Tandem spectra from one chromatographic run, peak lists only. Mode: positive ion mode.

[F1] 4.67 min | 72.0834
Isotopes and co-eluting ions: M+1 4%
#m/z (Th) | height
42.0351 | 1000
53.0416 | 36
55.0573 | 145
56.0524 | 544
57.0606 | 567
72.0819 | 41

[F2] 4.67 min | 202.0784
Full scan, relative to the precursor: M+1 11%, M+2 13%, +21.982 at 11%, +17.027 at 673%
#m/z (Th) | height
55.0562 | 1000
56.0503 | 171
57.0596 | 331
72.0819 | 756
118.0661 | 47
119.0745 | 64
156.0443 | 68

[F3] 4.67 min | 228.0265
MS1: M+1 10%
#m/z (Th) | height
56.9683 | 38
83.0603 | 58
93.0445 | 53
95.0616 | 66
98.9775 | 179
110.0730 | 1000
121.9937 | 130
140.0049 | 85
156.0811 | 41

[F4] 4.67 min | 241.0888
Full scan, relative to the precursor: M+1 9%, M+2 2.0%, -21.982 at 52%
#m/z (Th) | height
72.0831 | 80
98.9761 | 1000
123.0515 | 49
151.0534 | 41

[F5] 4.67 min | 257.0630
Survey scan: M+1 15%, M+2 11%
#m/z (Th) | height
56.9651 | 53
72.0843 | 50
86.0975 | 137
98.9789 | 1000
116.0075 | 30
116.9904 | 30
126.0266 | 30
139.0106 | 30
156.0407 | 102
216.0640 | 40

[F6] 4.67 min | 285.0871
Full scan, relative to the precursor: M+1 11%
#m/z (Th) | height
56.9662 | 108
72.9616 | 39
98.9761 | 65
121.9937 | 349
124.0090 | 39
126.0235 | 52
140.0032 | 1000
156.0355 | 242
168.0026 | 867
239.0741 | 127

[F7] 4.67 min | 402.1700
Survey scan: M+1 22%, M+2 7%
#m/z (Th) | height
70.0702 | 118
71.0701 | 118
86.0962 | 118
140.0049 | 148
156.0372 | 164
168.0026 | 303
169.1065 | 405
239.0741 | 148
273.1166 | 562
285.0854 | 1000

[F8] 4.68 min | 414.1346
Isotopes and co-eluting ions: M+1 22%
#m/z (Th) | height
140.0065 | 78
150.9498 | 39
156.0372 | 59
168.0008 | 355
239.0785 | 154
257.0940 | 59
273.1213 | 59
285.0830 | 1000
297.0491 | 59
303.1085 | 59

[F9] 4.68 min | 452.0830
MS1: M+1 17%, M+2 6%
#m/z (Th) | height
102.0533 | 22
118.0874 | 22
168.0026 | 66
201.7737 | 22
239.0741 | 44
285.0830 | 66
323.0339 | 125
323.1450 | 88
334.9992 | 193
452.0874 | 1000

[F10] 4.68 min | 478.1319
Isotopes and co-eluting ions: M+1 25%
#m/z (Th) | height
168.0063 | 58
220.0339 | 300
304.0757 | 58
318.9649 | 58
321.0893 | 58
331.0727 | 58
349.0806 | 1000
437.1144 | 145
448.0208 | 58
452.0904 | 87

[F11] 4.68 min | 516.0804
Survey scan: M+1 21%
#m/z (Th) | height
75.0008 | 24
118.0859 | 24
182.0845 | 49
220.0360 | 73
241.0797 | 24
335.0069 | 49
349.0780 | 166
387.0274 | 160
456.1124 | 49
516.0803 | 1000

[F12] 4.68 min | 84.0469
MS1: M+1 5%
#m/z (Th) | height
41.0388 | 372
42.0360 | 1000
43.0572 | 372
44.0226 | 106
47.0001 | 106
53.9843 | 106
55.0114 | 106
56.0535 | 372
57.0575 | 106
84.0483 | 496

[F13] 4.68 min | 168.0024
#m/z (Th) | height
45.0325 | 500
56.0514 | 500
68.0498 | 500
79.0573 | 500
84.0457 | 500
103.0596 | 750
113.0030 | 500
114.0077 | 500
120.0844 | 1000
121.0906 | 500

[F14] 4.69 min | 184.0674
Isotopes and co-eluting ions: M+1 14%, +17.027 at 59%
#m/z (Th) | height
82.0669 | 179
82.9989 | 1000
84.0483 | 143
86.0976 | 179
91.0572 | 944
93.0609 | 249
101.0097 | 271
111.0055 | 563
119.0532 | 208
121.0612 | 425

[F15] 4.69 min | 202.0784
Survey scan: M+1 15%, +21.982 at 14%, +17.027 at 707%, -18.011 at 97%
#m/z (Th) | height
72.0832 | 149
83.0028 | 149
84.0483 | 249
91.0572 | 249
102.9683 | 149
111.0026 | 149
118.0677 | 690
119.0778 | 835
125.0631 | 99
156.0409 | 1000

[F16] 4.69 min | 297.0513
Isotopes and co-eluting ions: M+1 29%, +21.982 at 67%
#m/z (Th) | height
56.0514 | 91
60.0839 | 182
84.0470 | 1000
85.0355 | 91
86.1002 | 91
109.1037 | 182
130.0548 | 536
140.0084 | 182
184.0718 | 182
238.0499 | 182

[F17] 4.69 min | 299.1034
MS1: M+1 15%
#m/z (Th) | height
72.0808 | 500
98.9804 | 500
121.9923 | 500
138.0316 | 500
140.0051 | 1000
157.0450 | 500
165.0576 | 1000
167.9974 | 750
179.0725 | 500
253.0899 | 750

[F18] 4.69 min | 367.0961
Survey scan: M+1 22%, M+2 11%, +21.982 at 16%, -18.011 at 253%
#m/z (Th) | height
112.0087 | 164
124.0107 | 95
147.9878 | 119
156.0023 | 1000
220.0342 | 526
238.0520 | 95
244.1621 | 71
265.9714 | 95
325.9988 | 71
337.0812 | 408

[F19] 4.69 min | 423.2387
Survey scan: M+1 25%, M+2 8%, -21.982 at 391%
#m/z (Th) | height
112.0102 | 115
155.9988 | 173
209.0997 | 115
276.1797 | 288
304.1741 | 230
322.1861 | 407
361.2346 | 288
379.2020 | 173
405.2218 | 173
423.2378 | 1000

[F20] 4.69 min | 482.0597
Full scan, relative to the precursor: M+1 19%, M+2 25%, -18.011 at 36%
#m/z (Th) | height
303.0574 | 400
321.1124 | 400
323.0039 | 600
341.0094 | 400
347.1485 | 400
353.0202 | 600
383.1641 | 400
423.2262 | 1000
452.0491 | 600
482.0590 | 600

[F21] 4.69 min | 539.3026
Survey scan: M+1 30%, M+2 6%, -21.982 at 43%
#m/z (Th) | height
126.9087 | 10
184.0795 | 20
213.1244 | 10
222.2390 | 10
369.1870 | 20
422.2293 | 29
440.2379 | 120
495.2871 | 20
537.6476 | 20
539.3011 | 1000

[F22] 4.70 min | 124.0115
#m/z (Th) | height
42.0351 | 1000
83.0015 | 131
111.0070 | 54

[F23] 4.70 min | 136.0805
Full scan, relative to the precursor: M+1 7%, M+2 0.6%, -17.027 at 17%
#m/z (Th) | height
65.0395 | 267
91.0558 | 1000
92.0239 | 37
107.0524 | 162
117.0590 | 37
119.0379 | 157

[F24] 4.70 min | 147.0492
#m/z (Th) | height
41.0397 | 64
51.0243 | 64
56.0524 | 128
64.9262 | 96
65.0395 | 448
73.0842 | 96
84.0818 | 1000
91.0572 | 905
103.0553 | 96
119.0532 | 241

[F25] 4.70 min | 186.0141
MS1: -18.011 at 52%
#m/z (Th) | height
51.9582 | 200
56.0461 | 200
71.0157 | 200
84.0573 | 200
84.9979 | 600
91.0585 | 200
103.0111 | 400
105.0696 | 400
113.0030 | 1000
119.0486 | 400

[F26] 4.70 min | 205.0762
#m/z (Th) | height
84.9966 | 204
115.0545 | 204
118.0677 | 1000
130.0708 | 136
132.0853 | 204
142.0696 | 204
143.0781 | 272
144.0835 | 448
146.0674 | 922
188.0784 | 272

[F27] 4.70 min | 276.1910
#m/z (Th) | height
60.0839 | 99
69.0704 | 304
72.0856 | 66
73.0674 | 66
85.0316 | 1000
86.0989 | 263
97.0686 | 221
98.9762 | 592
115.0786 | 339
156.0357 | 216

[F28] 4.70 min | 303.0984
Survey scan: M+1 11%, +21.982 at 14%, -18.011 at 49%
#m/z (Th) | height
56.9694 | 125
67.9826 | 125
85.0329 | 125
112.0087 | 378
124.0154 | 460
142.0227 | 125
156.0005 | 1000
156.9904 | 125
174.0475 | 250
241.0930 | 250

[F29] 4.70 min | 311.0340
#m/z (Th) | height
101.0238 | 247
122.0730 | 977
136.0737 | 164
152.0726 | 164
155.9988 | 247
163.9761 | 329
170.0694 | 164
171.0734 | 329
172.0656 | 614
190.0766 | 1000

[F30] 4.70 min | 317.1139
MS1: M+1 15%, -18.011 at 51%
#m/z (Th) | height
72.0832 | 510
86.0950 | 340
98.9762 | 850
124.0092 | 850
147.0882 | 510
155.9988 | 939
169.0884 | 510
170.0529 | 510
200.0866 | 510
216.0601 | 1000

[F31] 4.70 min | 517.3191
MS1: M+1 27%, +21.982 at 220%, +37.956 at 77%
#m/z (Th) | height
86.0989 | 1000
173.0958 | 600
200.1462 | 600
228.1440 | 600
269.1437 | 600
290.1887 | 600
329.1963 | 800
372.2392 | 800
382.2128 | 800
400.2355 | 800

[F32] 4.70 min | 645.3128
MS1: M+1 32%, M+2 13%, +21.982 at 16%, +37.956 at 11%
#m/z (Th) | height
86.9237 | 60
158.0875 | 60
173.1013 | 60
176.9948 | 60
182.9258 | 60
219.9654 | 60
242.8594 | 60
517.1957 | 121
528.1486 | 121
645.3202 | 1000

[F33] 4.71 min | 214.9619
#m/z (Th) | height
56.9662 | 500
59.0610 | 250
61.9699 | 250
70.0667 | 500
72.0868 | 250
72.9400 | 250
98.9804 | 1000
116.0726 | 500
154.9350 | 750
203.7931 | 500

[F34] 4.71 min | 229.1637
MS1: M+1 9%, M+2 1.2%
#m/z (Th) | height
58.0661 | 155
59.0761 | 44
60.0817 | 158
70.0667 | 1000
111.0780 | 65
114.0571 | 164
116.0711 | 45
124.0780 | 105
142.0913 | 987
229.1617 | 625

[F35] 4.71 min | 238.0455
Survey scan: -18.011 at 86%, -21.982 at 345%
#m/z (Th) | height
56.9652 | 1000
70.0643 | 744
72.9604 | 486
96.9994 | 219
108.0448 | 219
126.0251 | 462
138.0282 | 219
142.0913 | 564
156.0373 | 995
229.1638 | 784

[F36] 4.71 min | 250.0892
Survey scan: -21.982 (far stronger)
#m/z (Th) | height
56.9705 | 250
59.0480 | 250
72.0808 | 500
84.0817 | 750
86.1002 | 500
132.0561 | 500
156.0356 | 1000
168.1084 | 500
186.1137 | 500
214.1164 | 750

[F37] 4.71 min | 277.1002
#m/z (Th) | height
61.0869 | 250
69.0703 | 250
70.0749 | 250
76.0414 | 500
85.0342 | 750
86.0363 | 250
98.9762 | 1000
104.1080 | 250
115.0815 | 250
133.0982 | 250

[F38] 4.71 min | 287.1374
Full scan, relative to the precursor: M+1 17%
#m/z (Th) | height
71.0678 | 225
72.9616 | 225
110.0731 | 1000
124.0091 | 562
126.0299 | 225
156.0373 | 944
163.9724 | 449
170.0528 | 449
214.1082 | 337
223.0756 | 225

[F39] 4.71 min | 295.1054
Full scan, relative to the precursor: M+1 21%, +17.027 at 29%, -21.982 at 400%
#m/z (Th) | height
57.0522 | 500
73.9058 | 500
89.9954 | 500
96.0783 | 500
98.0625 | 500
100.0402 | 500
109.0904 | 500
117.0741 | 500
118.1517 | 500
155.9969 | 1000

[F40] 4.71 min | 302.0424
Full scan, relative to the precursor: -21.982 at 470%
#m/z (Th) | height
118.9566 | 400
132.9637 | 400
147.0217 | 400
147.9895 | 600
154.9350 | 400
172.9459 | 400
173.9991 | 400
176.0387 | 400
192.0423 | 400
220.0382 | 1000

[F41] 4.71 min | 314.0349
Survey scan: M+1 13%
#m/z (Th) | height
56.9641 | 54
70.0667 | 54
72.0844 | 54
126.0251 | 107
139.0107 | 80
156.0356 | 1000
174.0492 | 80
214.9583 | 456
242.9447 | 80
273.1191 | 261

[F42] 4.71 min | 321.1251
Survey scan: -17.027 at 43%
#m/z (Th) | height
67.9849 | 172
98.9776 | 172
101.9852 | 172
132.9669 | 172
135.0101 | 172
147.9843 | 345
156.0426 | 259
176.0480 | 259
204.0379 | 431
220.0319 | 1000

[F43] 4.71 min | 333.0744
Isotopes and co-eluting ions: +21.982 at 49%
#m/z (Th) | height
56.9641 | 250
68.0904 | 250
72.0832 | 500
81.1009 | 250
95.1137 | 250
98.9762 | 750
156.0373 | 1000
216.0559 | 750
256.0946 | 750
273.1261 | 750

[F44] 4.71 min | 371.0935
#m/z (Th) | height
70.0655 | 500
72.0820 | 750
101.0648 | 500
111.0484 | 500
116.0772 | 500
129.0549 | 750
141.1046 | 500
142.0930 | 500
272.0263 | 1000
286.0426 | 500

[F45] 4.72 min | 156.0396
#m/z (Th) | height
41.0235 | 54
56.0513 | 269
56.9662 | 215
72.9400 | 161
81.0502 | 161
82.0554 | 108
83.0629 | 927
93.0473 | 615
95.0630 | 161
110.0746 | 1000

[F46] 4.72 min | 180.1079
#m/z (Th) | height
45.0344 | 133
55.0197 | 89
56.9673 | 494
73.0289 | 290
93.0581 | 264
108.0814 | 1000
121.0920 | 89
134.1004 | 133
137.1117 | 89
180.1045 | 466

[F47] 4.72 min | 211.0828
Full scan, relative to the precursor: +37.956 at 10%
#m/z (Th) | height
56.9652 | 1000
68.0417 | 333
77.9404 | 333
79.0560 | 333
83.9761 | 333
95.0617 | 333
98.9762 | 333
100.9885 | 333
108.0857 | 667
142.0544 | 667

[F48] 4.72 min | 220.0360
#m/z (Th) | height
56.9652 | 750
84.0469 | 500
85.0484 | 500
86.0324 | 500
98.9804 | 750
99.9798 | 500
102.9697 | 500
124.0764 | 500
130.0707 | 500
157.0836 | 1000

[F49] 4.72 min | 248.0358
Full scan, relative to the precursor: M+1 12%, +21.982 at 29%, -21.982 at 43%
#m/z (Th) | height
56.9630 | 1000
70.0643 | 667
81.9981 | 1000
82.9976 | 333
86.9617 | 667
94.0000 | 667
102.9568 | 667
103.9259 | 667
142.0042 | 667
245.1512 | 667

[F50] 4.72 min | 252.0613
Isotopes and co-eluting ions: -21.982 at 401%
#m/z (Th) | height
43.0176 | 250
56.9662 | 1000
58.0394 | 250
60.0533 | 250
83.9774 | 750
99.0573 | 500
101.0605 | 500
124.0435 | 750
140.0399 | 500
170.0583 | 750

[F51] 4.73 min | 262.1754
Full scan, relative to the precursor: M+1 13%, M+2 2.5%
#m/z (Th) | height
85.0303 | 1000
101.0605 | 94
103.0410 | 189
144.1087 | 38

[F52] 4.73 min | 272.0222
#m/z (Th) | height
70.0655 | 1000
85.0316 | 750
98.9762 | 1000
140.9227 | 500
153.0759 | 750
154.9438 | 500
171.0567 | 500
172.9459 | 500
173.0957 | 500
254.0140 | 750

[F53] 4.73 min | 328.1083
#m/z (Th) | height
98.9846 | 141
120.0858 | 141
122.0652 | 211
124.0858 | 141
150.0602 | 1000
152.0708 | 282
156.0408 | 453
170.0491 | 366
214.9604 | 352
287.1394 | 440

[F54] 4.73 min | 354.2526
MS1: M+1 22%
#m/z (Th) | height
44.0430 | 63
45.0618 | 63
49.9528 | 63
68.9162 | 126
150.0585 | 189
182.0846 | 126
228.0504 | 126
241.1649 | 126
287.1394 | 126
354.2542 | 1000

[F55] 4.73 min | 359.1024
#m/z (Th) | height
100.1161 | 500
188.0744 | 500
223.0840 | 1000
230.0007 | 500
240.1163 | 500
256.9814 | 500
268.1001 | 500
299.0557 | 500
301.1568 | 500
354.2489 | 500

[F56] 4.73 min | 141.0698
#m/z (Th) | height
42.0287 | 63
54.9874 | 126
68.0544 | 189
71.9556 | 126
83.0040 | 189
95.0630 | 1000
96.0756 | 126
97.0783 | 126
99.9812 | 189
111.0040 | 126

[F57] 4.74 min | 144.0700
#m/z (Th) | height
56.0503 | 32
58.0672 | 32
58.9832 | 64
60.9574 | 64
67.0553 | 32
68.9571 | 32
75.9458 | 96
84.0817 | 1000
102.9754 | 64
129.0837 | 64

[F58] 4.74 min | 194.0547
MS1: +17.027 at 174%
#m/z (Th) | height
56.0503 | 500
59.0005 | 250
73.0289 | 500
74.0049 | 750
100.0234 | 1000
103.0538 | 500
112.0280 | 500
121.0302 | 500
130.0355 | 750
148.0442 | 750

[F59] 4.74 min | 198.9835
#m/z (Th) | height
55.9809 | 90
56.9673 | 179
57.9366 | 90
58.9692 | 90
70.0678 | 179
71.9544 | 90
98.9762 | 1000
99.9812 | 269
126.9719 | 359
139.0720 | 179

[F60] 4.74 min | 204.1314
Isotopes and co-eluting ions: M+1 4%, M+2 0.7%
#m/z (Th) | height
60.0827 | 49
85.0316 | 1000

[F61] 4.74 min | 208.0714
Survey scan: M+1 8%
#m/z (Th) | height
60.0838 | 62
85.0316 | 1000

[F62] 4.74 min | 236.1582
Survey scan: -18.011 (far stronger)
#m/z (Th) | height
56.0492 | 333
72.0844 | 667
73.0841 | 333
81.9371 | 333
86.1028 | 1000
91.0584 | 333
93.0622 | 333
98.0987 | 333
190.1579 | 667
208.1719 | 667

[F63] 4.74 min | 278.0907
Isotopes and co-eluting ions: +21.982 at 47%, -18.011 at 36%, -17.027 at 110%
#m/z (Th) | height
72.0474 | 250
76.0254 | 1000
84.0534 | 250
98.9860 | 250
100.0459 | 500
100.9715 | 250
112.0295 | 250
144.0075 | 500
215.0531 | 500
220.0299 | 500

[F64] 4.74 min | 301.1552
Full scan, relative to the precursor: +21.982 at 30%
#m/z (Th) | height
52.0534 | 333
86.0676 | 667
98.9804 | 333
116.9160 | 333
123.0578 | 333
130.9328 | 667
150.0602 | 667
153.0307 | 333
170.0564 | 1000
188.0687 | 333

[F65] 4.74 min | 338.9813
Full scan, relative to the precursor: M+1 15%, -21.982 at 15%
#m/z (Th) | height
42.9475 | 41
45.0457 | 82
98.9776 | 526
144.0716 | 82
159.0041 | 82
198.9827 | 82
214.9624 | 82
256.9747 | 1000
274.9873 | 82
298.0602 | 205

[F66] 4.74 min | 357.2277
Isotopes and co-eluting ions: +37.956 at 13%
#m/z (Th) | height
44.0188 | 151
70.0655 | 453
86.0989 | 302
158.0874 | 302
169.1395 | 1000
244.1378 | 453
254.0095 | 453
256.9724 | 302
272.0286 | 302
339.1354 | 302

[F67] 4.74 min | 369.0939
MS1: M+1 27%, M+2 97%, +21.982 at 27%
#m/z (Th) | height
72.0259 | 200
73.0853 | 200
188.0128 | 800
202.0194 | 400
214.9645 | 1000
220.0340 | 600
268.1484 | 400
309.1180 | 400
328.0420 | 600
346.0625 | 400

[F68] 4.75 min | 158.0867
#m/z (Th) | height
43.0203 | 333
49.0491 | 333
55.0187 | 333
56.0535 | 333
57.0363 | 333
57.9334 | 333
70.0702 | 1000
71.9579 | 333
84.0817 | 667
98.0639 | 667

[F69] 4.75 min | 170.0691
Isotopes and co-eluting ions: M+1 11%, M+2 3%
#m/z (Th) | height
56.0513 | 145
56.9641 | 145
58.9973 | 145
65.0440 | 145
92.0495 | 145
99.0293 | 218
124.0920 | 218
139.0504 | 1000
152.0569 | 218
170.0711 | 703

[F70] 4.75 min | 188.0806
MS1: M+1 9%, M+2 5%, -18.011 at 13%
#m/z (Th) | height
65.0406 | 180
72.0808 | 225
99.0279 | 293
100.0852 | 135
107.0741 | 135
138.0397 | 135
139.0504 | 835
140.0582 | 250
152.0552 | 322
170.0656 | 1000

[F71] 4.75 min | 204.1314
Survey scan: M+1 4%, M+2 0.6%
#m/z (Th) | height
60.0827 | 81
85.0355 | 1000

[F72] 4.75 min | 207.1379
#m/z (Th) | height
60.0827 | 63
85.0303 | 1000

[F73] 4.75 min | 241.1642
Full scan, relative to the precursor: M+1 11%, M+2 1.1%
#m/z (Th) | height
58.0661 | 217
70.0655 | 28
84.0830 | 108
98.1001 | 14
98.9776 | 201
128.1131 | 55
144.1053 | 14
168.1048 | 16
196.1048 | 76
241.1627 | 1000

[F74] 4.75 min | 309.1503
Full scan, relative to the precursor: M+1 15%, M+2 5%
#m/z (Th) | height
81.0465 | 33
122.0745 | 425
140.0565 | 39
170.0693 | 1000
188.0822 | 403
241.1627 | 74

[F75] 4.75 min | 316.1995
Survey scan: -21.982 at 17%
#m/z (Th) | height
70.0667 | 70
81.0465 | 47
122.0776 | 382
140.0582 | 70
154.9385 | 47
170.0693 | 1000
188.0802 | 443
214.9604 | 47

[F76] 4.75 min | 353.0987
#m/z (Th) | height
158.8712 | 500
188.0070 | 1000
194.9159 | 500
198.9668 | 500
204.0339 | 1000
214.0259 | 500
224.1011 | 500
250.2583 | 500
291.0654 | 1000
309.9686 | 1000

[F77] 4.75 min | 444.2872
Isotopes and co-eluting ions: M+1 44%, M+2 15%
#m/z (Th) | height
47.9014 | 46
49.9360 | 46
85.0290 | 93
114.1457 | 46
145.0550 | 93
204.1263 | 1000
240.9925 | 93
241.1627 | 232
358.0974 | 93
384.0474 | 93

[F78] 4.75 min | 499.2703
#m/z (Th) | height
45.0231 | 250
57.9291 | 250
99.0699 | 250
101.0605 | 250
106.9360 | 250
110.0746 | 250
204.1283 | 1000
249.1058 | 500
481.2629 | 500
499.2700 | 750

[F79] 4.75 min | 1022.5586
#m/z (Th) | height
45.9472 | 1000
106.9811 | 1000
163.0558 | 1000
199.0997 | 1000
227.1197 | 1000
267.1253 | 1000
378.7148 | 1000
380.8538 | 1000
421.8942 | 1000
425.0494 | 1000

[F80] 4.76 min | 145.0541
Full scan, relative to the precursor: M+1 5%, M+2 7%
#m/z (Th) | height
43.0185 | 95
55.0500 | 95
58.0672 | 95
58.9811 | 95
62.9295 | 1000
66.0910 | 95
67.0542 | 95
84.0805 | 190
85.0861 | 285
131.9657 | 190

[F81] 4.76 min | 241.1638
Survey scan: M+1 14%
#m/z (Th) | height
58.0672 | 160
70.0667 | 33
84.0831 | 109
98.1001 | 18
98.9776 | 177
128.1100 | 63
144.1054 | 22
168.1085 | 13
196.1009 | 69
241.1650 | 1000

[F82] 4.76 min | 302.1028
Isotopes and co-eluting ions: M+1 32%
#m/z (Th) | height
58.0672 | 67
84.0818 | 54
98.9762 | 378
128.1100 | 40
147.9895 | 67
172.9497 | 40
183.0037 | 170
196.1029 | 123
220.0341 | 122
241.1628 | 1000

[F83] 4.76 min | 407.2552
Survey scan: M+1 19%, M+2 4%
#m/z (Th) | height
60.0817 | 34
85.0316 | 105
145.0534 | 53
204.1304 | 1000

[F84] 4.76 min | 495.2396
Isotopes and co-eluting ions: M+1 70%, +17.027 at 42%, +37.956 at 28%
#m/z (Th) | height
85.0355 | 55
120.0874 | 55
129.0694 | 55
145.0652 | 55
204.1304 | 1000
205.1054 | 81
273.1309 | 88
291.1399 | 69
402.1975 | 82
435.0869 | 69

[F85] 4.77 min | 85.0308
#m/z (Th) | height
40.0527 | 428
41.0424 | 428
42.0379 | 1000
43.9759 | 500
44.9986 | 1000
53.0037 | 500
57.0352 | 500
63.9447 | 500
70.0444 | 500
85.0316 | 500

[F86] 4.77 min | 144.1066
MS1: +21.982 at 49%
#m/z (Th) | height
43.0167 | 175
43.9545 | 175
52.9874 | 88
57.0363 | 88
58.0672 | 263
58.9239 | 175
70.0679 | 175
84.0818 | 1000
102.9683 | 351
144.1104 | 175

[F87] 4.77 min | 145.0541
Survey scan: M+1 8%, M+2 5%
#m/z (Th) | height
51.9359 | 126
56.0503 | 126
57.0618 | 126
58.0662 | 126
62.9284 | 1000
69.0388 | 126
82.0669 | 251
85.0290 | 629
102.9697 | 126
131.9690 | 251

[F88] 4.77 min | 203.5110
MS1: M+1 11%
#m/z (Th) | height
60.0817 | 43
85.0316 | 1000

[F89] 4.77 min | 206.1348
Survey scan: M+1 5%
#m/z (Th) | height
60.0828 | 68
85.0303 | 1000
86.0350 | 206
87.0338 | 336
144.1071 | 38

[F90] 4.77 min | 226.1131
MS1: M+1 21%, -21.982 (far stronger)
#m/z (Th) | height
79.0573 | 182
83.0002 | 182
85.0303 | 1000
86.0298 | 456
87.0338 | 562
101.0125 | 182
102.9683 | 365
107.0538 | 182
111.0070 | 273
120.0612 | 182

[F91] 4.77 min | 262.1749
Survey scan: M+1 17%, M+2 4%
#m/z (Th) | height
59.0502 | 70
60.0817 | 70
85.0303 | 1000
144.1071 | 30
145.0534 | 47
262.1757 | 31

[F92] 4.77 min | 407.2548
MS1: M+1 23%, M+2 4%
#m/z (Th) | height
60.0828 | 37
85.0303 | 146
145.0534 | 56
204.1304 | 1000

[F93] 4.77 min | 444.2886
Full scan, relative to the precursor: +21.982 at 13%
#m/z (Th) | height
85.0316 | 66
145.0517 | 49
204.1304 | 1000
241.1650 | 110

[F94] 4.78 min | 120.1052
#m/z (Th) | height
43.0185 | 136
55.0563 | 41
58.0662 | 1000
59.0740 | 549
60.0806 | 93
77.0398 | 237
91.0571 | 83
102.0931 | 884
103.0567 | 167
120.1044 | 44

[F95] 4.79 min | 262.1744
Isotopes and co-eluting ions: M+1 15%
#m/z (Th) | height
59.0502 | 63
60.0817 | 58
85.0303 | 1000
144.1037 | 44
145.0534 | 46
262.1735 | 39

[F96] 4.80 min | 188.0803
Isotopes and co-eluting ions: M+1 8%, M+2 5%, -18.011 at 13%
#m/z (Th) | height
58.9963 | 96
65.0395 | 152
72.0821 | 206
99.0280 | 393
100.0783 | 111
107.0757 | 221
139.0490 | 1000
140.0584 | 427
152.0589 | 423
170.0676 | 898

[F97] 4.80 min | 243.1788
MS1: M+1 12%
#m/z (Th) | height
58.0662 | 132
84.0818 | 75
116.1091 | 36
152.1126 | 31
197.1732 | 1000
243.1795 | 630

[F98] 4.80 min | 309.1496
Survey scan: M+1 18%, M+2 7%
#m/z (Th) | height
122.0747 | 424
140.0567 | 36
170.0695 | 1000
188.0805 | 362

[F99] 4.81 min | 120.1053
#m/z (Th) | height
43.0204 | 135
44.0515 | 47
51.0254 | 47
58.0673 | 1000
59.0762 | 492
60.0828 | 157
77.0398 | 139
91.0559 | 47
102.0975 | 943
103.0582 | 182

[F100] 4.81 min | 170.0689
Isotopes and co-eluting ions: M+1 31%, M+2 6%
#m/z (Th) | height
65.0407 | 110
83.0617 | 59
97.0119 | 79
99.0266 | 98
124.0906 | 79
135.0691 | 98
138.0415 | 98
139.0473 | 1000
152.0571 | 286
170.0713 | 231

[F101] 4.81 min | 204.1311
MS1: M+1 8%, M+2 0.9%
#m/z (Th) | height
60.0828 | 48
85.0317 | 1000

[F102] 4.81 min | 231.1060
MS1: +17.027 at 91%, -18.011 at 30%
#m/z (Th) | height
60.0828 | 50
85.0317 | 1000

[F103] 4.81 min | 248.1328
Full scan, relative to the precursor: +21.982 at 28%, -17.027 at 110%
#m/z (Th) | height
56.9663 | 44
70.0656 | 736
72.9617 | 44
81.9957 | 66
113.0718 | 1000
114.0573 | 383
118.0892 | 66
146.9196 | 66
159.0787 | 158
205.9880 | 88

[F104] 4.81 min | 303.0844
#m/z (Th) | height
86.0977 | 476
113.0285 | 43
115.0545 | 43
127.0434 | 1000
143.1270 | 43
171.1176 | 43

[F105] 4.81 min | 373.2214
#m/z (Th) | height
70.0668 | 1000
86.0977 | 295
127.0909 | 265
143.1253 | 110
155.0875 | 981
171.1158 | 104
219.1367 | 63
240.1797 | 51
258.1524 | 61
268.1741 | 95

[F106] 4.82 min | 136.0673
#m/z (Th) | height
65.0418 | 153
67.0300 | 40
77.0373 | 40
81.0693 | 40
91.0572 | 1000
92.0280 | 60
94.0423 | 40
107.0538 | 100
119.0379 | 384
136.0655 | 144

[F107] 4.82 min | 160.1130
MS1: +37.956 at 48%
#m/z (Th) | height
42.0342 | 323
43.0323 | 129
44.0505 | 194
45.0495 | 129
46.0645 | 521
55.0302 | 194
71.0595 | 1000
73.0301 | 259
84.0470 | 194
97.0423 | 259

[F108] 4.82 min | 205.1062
#m/z (Th) | height
60.0817 | 171
85.0303 | 1000
86.0337 | 877
100.0248 | 132
146.0656 | 32

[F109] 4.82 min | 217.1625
#m/z (Th) | height
55.0521 | 155
60.0828 | 155
69.0692 | 155
70.0667 | 155
85.0316 | 1000
86.0324 | 438
98.9748 | 812
100.0234 | 232
111.0440 | 232
171.1524 | 516

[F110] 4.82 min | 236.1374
#m/z (Th) | height
56.9726 | 293
72.0844 | 293
87.0469 | 293
105.9993 | 439
121.0658 | 293
131.0520 | 1000
134.0143 | 293
136.0147 | 585
149.0652 | 585
154.0286 | 293

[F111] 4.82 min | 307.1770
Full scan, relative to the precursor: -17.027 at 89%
#m/z (Th) | height
55.0625 | 154
58.0662 | 154
70.0644 | 309
84.9396 | 154
116.0833 | 154
122.0699 | 154
154.0233 | 309
241.8093 | 309
261.1686 | 772
307.1742 | 1000

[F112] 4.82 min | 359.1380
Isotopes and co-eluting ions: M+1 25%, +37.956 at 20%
#m/z (Th) | height
60.9443 | 91
70.0655 | 91
94.9042 | 91
114.1007 | 91
116.0742 | 271
239.1157 | 181
299.0583 | 181
307.1815 | 181
342.1081 | 181
359.1382 | 1000

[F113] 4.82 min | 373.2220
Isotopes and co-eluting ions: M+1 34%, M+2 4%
#m/z (Th) | height
70.0667 | 933
86.0989 | 445
127.0876 | 163
143.1235 | 113
155.0874 | 1000
160.0390 | 68
171.1156 | 167
219.1428 | 91
240.1796 | 68
268.1808 | 91

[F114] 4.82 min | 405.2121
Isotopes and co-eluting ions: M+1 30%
#m/z (Th) | height
44.0505 | 200
69.0482 | 200
70.0679 | 600
82.0555 | 200
86.1015 | 400
116.0742 | 1000
155.0856 | 600
159.0804 | 400
176.0798 | 400
185.0991 | 400

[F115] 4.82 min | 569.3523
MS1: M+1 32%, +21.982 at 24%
#m/z (Th) | height
70.0702 | 176
106.0283 | 176
112.0072 | 176
116.0773 | 352
145.0906 | 176
166.8699 | 176
187.1217 | 176
284.1729 | 1000
287.2158 | 352
438.4263 | 352

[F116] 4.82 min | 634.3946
#m/z (Th) | height
47.0666 | 37
56.9663 | 37
59.0480 | 37
76.0169 | 37
176.0705 | 37
210.2638 | 37
211.7847 | 37
220.0529 | 37
240.7527 | 37
634.3924 | 1000

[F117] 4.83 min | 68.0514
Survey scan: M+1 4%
#m/z (Th) | height
41.0415 | 1000
42.0351 | 500
45.9129 | 214
47.9140 | 214
48.9744 | 214
51.9977 | 250
53.0017 | 214
54.0143 | 214
61.9390 | 250
68.0533 | 500

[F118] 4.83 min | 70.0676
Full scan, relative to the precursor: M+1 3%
#m/z (Th) | height
41.0397 | 89
42.0360 | 35
43.0554 | 116
44.0505 | 21
53.0396 | 43
54.0381 | 7
55.0438 | 7
68.0510 | 95
70.0655 | 1000

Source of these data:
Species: Homo sapiens
MS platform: ABI Sciex 6600 TripleTOF
Strain: MCF-7
Material: breast cancer cells
Genotype: YEATS7 knockdown
Sample: chromatography: Reversed phase; ACQUITY UPLC BEH Amide (100 x 2.1mm,1.7um); sample source: MCF-7 cell
Dataset: Untargeted metabolomic profile in control and YEATS4 knockdown MCF-7 cells
Repository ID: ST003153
